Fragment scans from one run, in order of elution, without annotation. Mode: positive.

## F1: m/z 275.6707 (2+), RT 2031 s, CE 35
{"mz_values": [132.0566,239.2104,252.7035,256.2590,257.3768,266.5519,295.1608,419.2856,437.4126,451.3451,452.4485,461.4340],
 "intensity_values": [10,23,100,54,5,5,62,74,11,85,5,5]}

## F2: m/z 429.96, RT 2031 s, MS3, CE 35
{"mz_values": [226.2158,247.1784,309.2313,341.5563,355.7159,356.3514,357.3178,364.2828,364.9749,371.4200,373.4717,403.4494,407.1740,407.9485,412.1312,416.0305,421.1180,421.8801],
 "intensity_values": [9,11,7,7,62,26,53,75,19,17,51,10,30,9,21,7,100,29]}

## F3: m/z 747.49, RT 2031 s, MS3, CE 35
{"mz_values": [225.9033,243.1301,357.2256,373.3785,391.4037,456.2393,595.3416,729.5782,730.5818],
 "intensity_values": [8,4,100,6,10,25,6,8,7]}

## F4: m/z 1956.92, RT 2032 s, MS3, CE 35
{"mz_values": [1771.7598,1847.2524,1865.4951,1869.8538,1889.4548,1895.6572,1897.1208,1898.0923,1898.9089,1908.0601,1910.1045,1932.4060,1943.9114,1946.1350,1947.6782,1950.3010,1951.0105,1954.8494],
 "intensity_values": [25,17,6,5,8,17,6,25,9,24,15,7,57,8,7,26,100,5]}

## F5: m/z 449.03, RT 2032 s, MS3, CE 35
{"mz_values": [226.1094,384.9075,431.8545,440.1576,440.8787],
 "intensity_values": [7,38,5,100,17]}

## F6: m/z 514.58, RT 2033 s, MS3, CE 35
{"mz_values": [167.1246,215.1295,216.1540,225.1583,243.1448,260.1379,261.1819,284.1853,288.6431,372.3964,384.7578,385.4550,449.1767,485.2166,505.4728],
 "intensity_values": [19,41,5,12,16,100,8,5,5,6,76,37,26,6,10]}

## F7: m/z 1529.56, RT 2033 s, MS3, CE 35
{"mz_values": [548.1016,843.0152,1389.0944,1483.9381,1522.7523],
 "intensity_values": [12,100,10,24,52]}

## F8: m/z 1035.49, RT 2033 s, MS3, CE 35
{"mz_values": [454.4767,511.4016,566.3311,584.4482,638.1490,653.5472,671.5798,695.1321,724.5082,739.5239,742.4554,834.3862,836.4156,852.2804,852.9148,870.1938,1000.4900,1017.6311],
 "intensity_values": [9,9,8,12,9,8,17,8,15,14,33,13,100,10,8,34,9,7]}

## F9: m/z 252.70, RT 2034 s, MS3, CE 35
{"mz_values": [85.9392,136.0982,140.0401,148.4524,162.6228,163.7930,180.9621,182.2494,203.3195,209.9257,214.0398,221.3949,222.9924,230.2512,231.6349,239.2384,240.3488,243.8327],
 "intensity_values": [13,35,7,6,25,5,51,9,5,19,9,10,33,55,11,100,5,7]}

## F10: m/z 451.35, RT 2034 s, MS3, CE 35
{"mz_values": [157.1270,233.2322,261.1721,275.2092,295.2584,303.1245,320.1897,321.3273,338.2090,415.2855,434.2325],
 "intensity_values": [9,4,8,17,4,11,40,14,63,5,100]}

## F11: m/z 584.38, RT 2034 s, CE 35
{"mz_values": [226.1078,340.2997,357.2714,456.3256],
 "intensity_values": [12,5,100,24]}

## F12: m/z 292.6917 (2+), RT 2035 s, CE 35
{"mz_values": [132.0488,227.0909,228.1915,261.1328,283.9177,340.3265,357.2587,372.7827,453.3018],
 "intensity_values": [15,7,17,4,90,7,38,6,100]}

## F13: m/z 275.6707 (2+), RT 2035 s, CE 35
{"mz_values": [132.0030,239.2141,252.7126,256.1957,266.6834,295.1712,419.3128,420.4241,437.3261,451.3583],
 "intensity_values": [10,17,100,58,7,58,70,5,11,90]}

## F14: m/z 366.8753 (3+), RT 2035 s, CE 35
{"mz_values": [175.0098,202.9638,350.2409,351.1649,355.2773,449.0350,514.5778,768.4665],
 "intensity_values": [5,4,6,7,5,100,83,5]}

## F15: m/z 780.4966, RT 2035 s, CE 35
{"mz_values": [244.1443,323.2992,393.4150,440.2216,509.4487,519.4395,520.4371,537.4094,553.3942,634.6298,722.5387,762.5277,763.5893],
 "intensity_values": [26,14,5,41,10,13,4,100,11,7,5,6,13]}

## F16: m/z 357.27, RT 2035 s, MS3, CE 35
{"mz_values": [197.9930,226.0379,260.1443,339.2269,340.2631],
 "intensity_values": [5,100,10,10,30]}

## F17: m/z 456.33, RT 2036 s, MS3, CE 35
{"mz_values": [196.8040,242.1452,243.1043,260.1080,307.4394,325.3022,343.1439,357.2944,438.2586],
 "intensity_values": [15,60,33,15,5,17,4,100,14]}

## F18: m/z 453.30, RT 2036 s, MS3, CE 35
{"mz_values": [226.0328,309.3246,339.1396,408.3629,418.3813,419.3557,425.4505,436.3644],
 "intensity_values": [17,6,7,16,66,4,4,100]}

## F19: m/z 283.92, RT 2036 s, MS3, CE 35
{"mz_values": [128.9659,183.0486,220.1731,226.1020,228.1013,243.3064,261.1172,269.7470,274.9402],
 "intensity_values": [4,5,7,5,42,9,59,37,100]}

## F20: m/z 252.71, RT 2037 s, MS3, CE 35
{"mz_values": [86.0453,129.0367,136.0359,137.7740,148.6727,162.7835,181.0184,200.6290,221.9766,223.2679,230.1729,231.6543,239.2629,240.2888,244.0360],
 "intensity_values": [22,9,65,9,25,8,73,33,16,48,40,28,100,19,14]}

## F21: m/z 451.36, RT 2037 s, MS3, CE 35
{"mz_values": [157.0974,233.2808,260.9356,275.2718,292.3918,295.0874,302.9629,320.2180,321.1922,338.3147,392.2498,415.2420,433.4113,434.4189],
 "intensity_values": [5,5,5,11,7,8,8,27,13,54,7,12,7,100]}

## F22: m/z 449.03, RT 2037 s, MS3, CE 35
{"mz_values": [226.1547,244.2781,384.7883,385.4050,431.1846,440.1646,440.9688],
 "intensity_values": [6,4,19,8,5,100,18]}

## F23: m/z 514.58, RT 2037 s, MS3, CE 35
{"mz_values": [167.0961,215.0707,243.1160,244.2676,260.1676,284.9868,340.4041,372.2819,385.2427,449.1505,485.6556,505.7933],
 "intensity_values": [13,24,7,5,100,5,14,15,90,5,5,5]}

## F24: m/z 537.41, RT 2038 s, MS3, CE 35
{"mz_values": [323.3616,341.3696,409.1312,422.3143,424.4892,509.5193,519.4427],
 "intensity_values": [49,10,5,7,11,11,100]}

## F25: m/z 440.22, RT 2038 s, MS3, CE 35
{"mz_values": [244.0860],
 "intensity_values": [100]}

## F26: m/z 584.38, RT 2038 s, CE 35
{"mz_values": [226.0882,340.2515,357.2084,456.3836,534.5372,567.4938],
 "intensity_values": [14,4,100,23,5,4]}

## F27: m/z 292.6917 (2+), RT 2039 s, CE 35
{"mz_values": [131.9800,227.0148,228.1929,283.9387,340.3362,357.3239,453.2950],
 "intensity_values": [13,8,17,83,6,33,100]}

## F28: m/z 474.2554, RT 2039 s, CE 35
{"mz_values": [197.0369,214.0529,215.1016,243.1174,244.1634,261.0791,262.1703,326.1679,327.2258,343.1649,344.1501,411.0988,412.3345,439.3322,440.2943,456.4257,457.2616,458.2080],
 "intensity_values": [7,10,6,27,20,33,20,7,7,73,70,6,13,21,29,55,100,61]}

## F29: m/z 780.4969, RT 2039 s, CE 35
{"mz_values": [244.1973,323.2953,440.2517,509.5055,519.3969,537.3877,553.4352,634.5567,652.5403,762.5190,763.5278],
 "intensity_values": [27,14,40,10,17,100,12,8,5,9,16]}

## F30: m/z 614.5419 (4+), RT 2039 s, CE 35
{"mz_values": [529.5704,554.2816,673.3592,705.6630,738.7236,1945.5559,1963.4230,1983.1686,1995.9457,1999.5726],
 "intensity_values": [60,16,5,100,9,5,6,5,11,11]}

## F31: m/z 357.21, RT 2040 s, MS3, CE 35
{"mz_values": [198.2282,226.0220,260.1076,339.2282,340.3223],
 "intensity_values": [5,100,8,7,27]}

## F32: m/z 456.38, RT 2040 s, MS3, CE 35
{"mz_values": [197.0775,242.1706,243.2261,260.2652,325.3430,357.2295,410.2758,437.9776,438.5815,442.9617],
 "intensity_values": [20,77,44,31,20,100,8,7,5,6]}

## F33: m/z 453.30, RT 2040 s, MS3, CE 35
{"mz_values": [226.0072,309.1483,339.0823,408.4041,418.3040,419.2344,436.2667],
 "intensity_values": [19,8,12,13,55,6,100]}

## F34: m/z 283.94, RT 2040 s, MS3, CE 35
{"mz_values": [128.9860,183.1781,226.1926,227.1988,228.1985,243.2470,261.1665,269.7501,275.0117],
 "intensity_values": [5,7,6,6,59,16,100,87,95]}

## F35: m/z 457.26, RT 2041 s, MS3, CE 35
{"mz_values": [197.0099,214.0627,325.2572,326.1378,340.2931,341.3127,358.2288,411.2411,421.3797,439.1551,440.2692],
 "intensity_values": [4,5,23,34,6,8,5,53,4,100,32]}

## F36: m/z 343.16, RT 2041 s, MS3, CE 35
{"mz_values": [196.9587,214.0116,244.1656,315.0785,326.0615],
 "intensity_values": [9,55,20,14,100]}

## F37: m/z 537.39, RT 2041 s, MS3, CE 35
{"mz_values": [306.4115,323.3081,341.4040,422.3751,424.3411,432.4794,509.5351,519.4431,520.5130],
 "intensity_values": [6,55,8,24,17,5,11,100,7]}

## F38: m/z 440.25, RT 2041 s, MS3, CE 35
{"mz_values": [244.1877],
 "intensity_values": [100]}

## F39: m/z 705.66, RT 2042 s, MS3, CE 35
{"mz_values": [618.2805,657.0052,661.3389,666.7233,667.3378,673.1094],
 "intensity_values": [4,10,4,8,18,100]}

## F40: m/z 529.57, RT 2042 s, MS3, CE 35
{"mz_values": [263.8474,379.3857,470.0081,481.6105,486.1358,492.1476,493.0731,497.5403,500.5544,501.2302,505.0040,512.8333,516.3889,520.9011,521.8914],
 "intensity_values": [4,6,6,6,10,8,13,14,25,8,100,54,10,9,4]}

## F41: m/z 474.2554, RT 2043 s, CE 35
{"mz_values": [197.1379,214.0461,243.0999,261.1446,326.0829,343.1002,375.3096,411.2330,415.8903,439.1693,456.2485,457.2193],
 "intensity_values": [6,13,38,35,12,100,5,12,17,37,78,59]}

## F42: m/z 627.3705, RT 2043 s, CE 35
{"mz_values": [211.1021,217.1728,294.1297,312.2446,318.2875,365.2278,367.3072,383.2748,393.2990,411.2232,528.2781,582.9394,609.5317],
 "intensity_values": [4,7,8,11,12,9,6,15,40,100,10,5,41]}

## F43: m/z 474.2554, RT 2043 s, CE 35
{"mz_values": [197.1561,214.1178,215.1304,243.1127,244.1431,261.0761,262.1306,326.0267,327.0571,343.2333,344.2590,411.1866,412.1758,439.3471,440.2859,456.2267,457.2611,458.2763],
 "intensity_values": [5,9,6,27,18,33,19,9,8,67,60,4,10,15,29,30,100,62]}

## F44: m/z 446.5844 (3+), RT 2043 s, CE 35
{"mz_values": [222.1071,223.0495,240.2389,293.1757,366.2989,384.8984,413.4851,485.4399,514.6432,525.4306,550.0949,550.9724,671.4017,768.5148,769.5080],
 "intensity_values": [6,4,11,4,4,27,4,7,11,4,100,10,5,30,11]}

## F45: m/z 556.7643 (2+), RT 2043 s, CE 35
{"mz_values": [433.7687,439.7429,448.7460,457.6932,466.7475,538.6403,788.5472],
 "intensity_values": [32,7,100,9,37,30,10]}

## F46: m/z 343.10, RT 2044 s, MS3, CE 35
{"mz_values": [197.1310,214.0674,226.1296,244.0793,315.0881,325.1765,326.1090],
 "intensity_values": [11,51,6,13,14,11,100]}

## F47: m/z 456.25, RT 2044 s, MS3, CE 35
{"mz_values": [196.9742,214.1020,325.1907,326.0253,339.5165,340.2464,357.2670,385.2451,411.0714,438.3220,439.2129],
 "intensity_values": [7,9,100,4,5,32,15,16,4,8,66]}

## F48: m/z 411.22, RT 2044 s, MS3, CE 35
{"mz_values": [211.0212,292.3268,312.2717,365.2078,367.3005,383.2980,393.1949],
 "intensity_values": [7,20,15,4,15,24,100]}

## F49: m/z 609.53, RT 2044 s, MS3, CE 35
{"mz_values": [209.0357,328.2014,393.4042,411.1710,413.3477,490.4224,510.4116,565.3594,591.5078],
 "intensity_values": [4,4,4,5,24,10,28,5,100]}

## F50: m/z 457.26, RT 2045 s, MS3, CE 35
{"mz_values": [197.1116,198.0974,213.9910,215.0548,325.2474,326.1830,327.0159,340.1416,341.2663,357.1916,358.2720,385.3467,386.3606,411.3658,422.1987,439.1528,440.2982,451.3105],
 "intensity_values": [12,8,9,11,33,99,5,8,21,6,17,9,10,42,5,100,91,4]}

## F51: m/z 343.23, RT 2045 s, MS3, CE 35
{"mz_values": [197.0085,214.0817,244.0656,315.1334,325.1165,326.0804,327.3775],
 "intensity_values": [11,61,26,10,14,100,5]}

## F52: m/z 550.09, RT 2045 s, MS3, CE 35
{"mz_values": [244.3143,245.1254,440.0088,440.6663,448.9603,449.7964,525.4732,533.1261,542.0332],
 "intensity_values": [11,8,5,4,100,4,12,4,10]}

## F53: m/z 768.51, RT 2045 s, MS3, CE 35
{"mz_values": [256.1533,257.1458,272.1815,284.0575,349.2855,354.6290,355.3386,372.5401,395.4964,397.1316,485.3879,497.0970,507.4012,508.3908,525.3060,604.5342,750.4905,751.5655],
 "intensity_values": [35,10,9,79,28,21,13,11,39,54,27,16,60,14,100,10,26,13]}

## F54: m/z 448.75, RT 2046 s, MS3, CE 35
{"mz_values": [243.1021,261.1522,374.2146,383.2216,430.7964,439.7905],
 "intensity_values": [15,8,15,24,23,100]}

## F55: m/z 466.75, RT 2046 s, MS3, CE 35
{"mz_values": [243.0537,261.1290,401.3369,433.8184,439.7636,448.7575,457.7733],
 "intensity_values": [6,4,8,32,40,100,8]}

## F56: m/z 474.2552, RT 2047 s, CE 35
{"mz_values": [197.2260,214.1130,243.1533,261.0515,326.1618,343.1679,375.1740,411.3227,415.7987,416.4785,439.1046,456.2536,457.3022],
 "intensity_values": [8,15,33,37,8,100,6,14,52,10,40,83,69]}

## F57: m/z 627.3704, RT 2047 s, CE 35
{"mz_values": [211.0483,217.1535,294.2014,312.2571,318.2622,365.2300,367.2867,383.2994,393.3098,411.2730,528.4434,583.3300,591.4860,609.4272],
 "intensity_values": [6,6,13,11,12,8,6,14,44,100,10,7,6,49]}

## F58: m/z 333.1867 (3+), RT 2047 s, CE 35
{"mz_values": [242.1429,263.1068,311.7032,318.1105,321.6277,354.5509,359.7737,368.3955,378.9113,408.5650,416.9427,425.7870,426.3988,434.1844,434.8803,442.9859,494.4394,605.4609],
 "intensity_values": [16,48,8,39,38,9,36,43,53,8,10,28,11,100,21,69,37,12]}

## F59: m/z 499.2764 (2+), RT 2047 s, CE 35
{"mz_values": [242.0687,263.0971,382.3599,417.0010,425.9164,434.1769,442.8378,476.5087,481.8393,482.5059,490.5810,641.4205,707.5524,717.5611,735.4736,736.5644,756.4728,757.5923],
 "intensity_values": [6,35,4,6,19,9,7,6,17,9,16,6,5,6,100,29,38,10]}

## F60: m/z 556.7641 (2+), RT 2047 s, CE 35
{"mz_values": [433.7653,439.7732,448.7693,457.6993,466.7607,538.6403,765.4308,788.6556],
 "intensity_values": [38,8,100,9,36,31,5,14]}

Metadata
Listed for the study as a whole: food metagenome, blank sample
Mass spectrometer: LTQ-FT (Thermo Fisher Scientific)
Run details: food: Cheeses (processed); organism: food metagenome
Project: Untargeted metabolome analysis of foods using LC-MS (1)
